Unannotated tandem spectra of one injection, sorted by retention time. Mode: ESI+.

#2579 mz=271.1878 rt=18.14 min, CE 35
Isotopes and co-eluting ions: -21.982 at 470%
231.015 100
225.052 40
228.959 36
253.195 29
229.861 28
254.169 17
223.946 10
227.284 9
226.097 9
235.212 9
252.316 7
255.244 6
135.176 4
201.834 4
207.003 3

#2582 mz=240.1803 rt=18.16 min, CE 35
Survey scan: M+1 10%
195.072 100
196.105 10

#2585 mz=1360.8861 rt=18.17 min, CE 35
1295.860 100
1341.339 80
995.750 64

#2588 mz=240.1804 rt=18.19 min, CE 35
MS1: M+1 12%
195.126 100
196.097 8

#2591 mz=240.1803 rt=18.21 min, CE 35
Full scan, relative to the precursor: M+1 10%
195.109 100
196.108 10

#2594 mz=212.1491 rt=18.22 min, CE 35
195.070 100

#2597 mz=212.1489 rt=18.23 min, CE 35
195.086 100

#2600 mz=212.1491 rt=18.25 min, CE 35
195.087 100

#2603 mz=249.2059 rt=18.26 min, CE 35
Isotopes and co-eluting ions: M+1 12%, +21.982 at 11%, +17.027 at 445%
172.994 100
115.000 31
101.111 7
231.009 6
175.117 5
174.080 4

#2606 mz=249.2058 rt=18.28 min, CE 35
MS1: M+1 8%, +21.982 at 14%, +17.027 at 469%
172.977 100
114.971 32
117.148 12
101.070 6
174.218 5
231.097 5
175.150 5

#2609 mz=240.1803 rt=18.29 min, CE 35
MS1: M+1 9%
195.129 100
196.191 8

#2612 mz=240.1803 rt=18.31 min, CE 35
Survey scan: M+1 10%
195.123 100
196.112 7

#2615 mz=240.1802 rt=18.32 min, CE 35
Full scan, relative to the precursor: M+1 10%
195.102 100
196.128 7

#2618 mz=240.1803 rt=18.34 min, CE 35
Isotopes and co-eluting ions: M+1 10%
195.085 100
196.097 6

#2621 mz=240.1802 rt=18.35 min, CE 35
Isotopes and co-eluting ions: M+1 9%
195.111 100
196.207 6

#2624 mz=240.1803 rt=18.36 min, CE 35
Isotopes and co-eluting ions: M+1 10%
195.131 100
196.133 7

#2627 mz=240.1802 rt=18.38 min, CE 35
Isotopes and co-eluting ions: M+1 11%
195.106 100
196.124 8

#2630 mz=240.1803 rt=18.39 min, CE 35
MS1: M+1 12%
195.101 100
196.118 7

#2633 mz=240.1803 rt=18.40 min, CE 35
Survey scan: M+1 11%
195.137 100
196.132 7

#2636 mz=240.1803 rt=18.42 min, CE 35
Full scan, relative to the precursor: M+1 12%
195.090 100
196.176 7

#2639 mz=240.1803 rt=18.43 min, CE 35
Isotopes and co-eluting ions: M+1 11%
195.177 100
196.175 7

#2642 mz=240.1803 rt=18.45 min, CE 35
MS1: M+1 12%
195.101 100
196.112 7

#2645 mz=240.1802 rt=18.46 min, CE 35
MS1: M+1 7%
195.087 100
196.180 7

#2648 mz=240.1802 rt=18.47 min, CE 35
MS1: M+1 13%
195.132 100
196.106 8

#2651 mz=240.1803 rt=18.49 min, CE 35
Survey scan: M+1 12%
195.090 100
196.187 6

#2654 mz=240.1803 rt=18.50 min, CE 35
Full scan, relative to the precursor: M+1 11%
195.090 100
196.190 6

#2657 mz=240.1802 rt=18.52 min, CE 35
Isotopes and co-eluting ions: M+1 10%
195.047 100
196.110 7

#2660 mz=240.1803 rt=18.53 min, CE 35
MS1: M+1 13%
195.073 100
196.228 6

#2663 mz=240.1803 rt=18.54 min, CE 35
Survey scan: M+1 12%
195.124 100
196.121 7

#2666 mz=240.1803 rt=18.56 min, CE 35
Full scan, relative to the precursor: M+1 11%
195.096 100
196.104 7

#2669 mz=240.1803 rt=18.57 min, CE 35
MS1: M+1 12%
195.099 100
196.115 7

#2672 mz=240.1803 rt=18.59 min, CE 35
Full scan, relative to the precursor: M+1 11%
195.083 100
196.100 6

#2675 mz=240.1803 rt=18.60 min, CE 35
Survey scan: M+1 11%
195.141 100
196.133 7

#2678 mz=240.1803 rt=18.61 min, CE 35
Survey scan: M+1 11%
195.143 100
196.194 7

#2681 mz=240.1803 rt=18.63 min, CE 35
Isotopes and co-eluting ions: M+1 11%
195.095 100
196.180 8

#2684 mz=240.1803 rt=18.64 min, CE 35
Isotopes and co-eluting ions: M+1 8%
195.090 100
196.180 8

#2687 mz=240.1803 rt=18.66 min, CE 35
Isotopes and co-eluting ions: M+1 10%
195.130 100
196.196 7

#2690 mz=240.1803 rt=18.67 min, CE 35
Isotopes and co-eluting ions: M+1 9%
195.095 100
196.142 6

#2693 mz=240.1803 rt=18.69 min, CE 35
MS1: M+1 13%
195.057 100
196.120 7

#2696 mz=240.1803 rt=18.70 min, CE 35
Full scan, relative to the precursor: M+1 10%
195.108 100
196.165 7

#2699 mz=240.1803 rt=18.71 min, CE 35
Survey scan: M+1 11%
195.071 100
196.184 6

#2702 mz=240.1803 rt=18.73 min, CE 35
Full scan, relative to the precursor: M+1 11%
195.138 100
196.166 7

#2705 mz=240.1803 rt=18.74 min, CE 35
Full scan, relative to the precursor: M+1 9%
195.101 100
196.183 7

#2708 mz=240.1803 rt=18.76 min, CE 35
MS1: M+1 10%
195.107 100
196.188 6

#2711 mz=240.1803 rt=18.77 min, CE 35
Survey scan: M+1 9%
195.116 100
196.106 6

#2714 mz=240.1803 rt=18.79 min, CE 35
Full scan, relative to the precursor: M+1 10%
195.074 100
196.200 7

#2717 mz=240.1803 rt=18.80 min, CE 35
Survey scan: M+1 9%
195.087 100
196.186 7

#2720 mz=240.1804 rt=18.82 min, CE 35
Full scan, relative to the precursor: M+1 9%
195.117 100
196.172 7

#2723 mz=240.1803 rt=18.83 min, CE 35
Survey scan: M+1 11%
195.088 100
196.196 7

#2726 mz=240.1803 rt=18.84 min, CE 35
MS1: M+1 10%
195.090 100
196.107 7

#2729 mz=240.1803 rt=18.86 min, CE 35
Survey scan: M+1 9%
195.124 100
196.117 6

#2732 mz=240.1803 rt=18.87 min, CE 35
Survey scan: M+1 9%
195.068 100
196.107 7

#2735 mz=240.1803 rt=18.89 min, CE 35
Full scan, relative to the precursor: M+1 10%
195.080 100
196.186 7

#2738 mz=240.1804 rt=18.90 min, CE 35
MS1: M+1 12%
195.125 100
196.138 7

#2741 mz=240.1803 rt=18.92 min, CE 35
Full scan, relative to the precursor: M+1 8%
195.078 100
196.112 7

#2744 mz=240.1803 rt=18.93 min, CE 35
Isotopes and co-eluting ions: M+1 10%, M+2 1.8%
195.109 100
196.110 7

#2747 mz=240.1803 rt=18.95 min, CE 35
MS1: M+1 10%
195.107 100
196.198 6

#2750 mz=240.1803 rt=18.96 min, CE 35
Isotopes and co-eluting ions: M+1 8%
195.100 100
196.121 7

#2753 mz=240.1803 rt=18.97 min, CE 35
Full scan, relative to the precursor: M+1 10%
195.104 100
196.201 7

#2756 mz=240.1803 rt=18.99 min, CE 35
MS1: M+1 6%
195.107 100
196.156 6

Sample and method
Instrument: LTQ-FT (Thermo Fisher Scientific)
This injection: a blank or control run
Data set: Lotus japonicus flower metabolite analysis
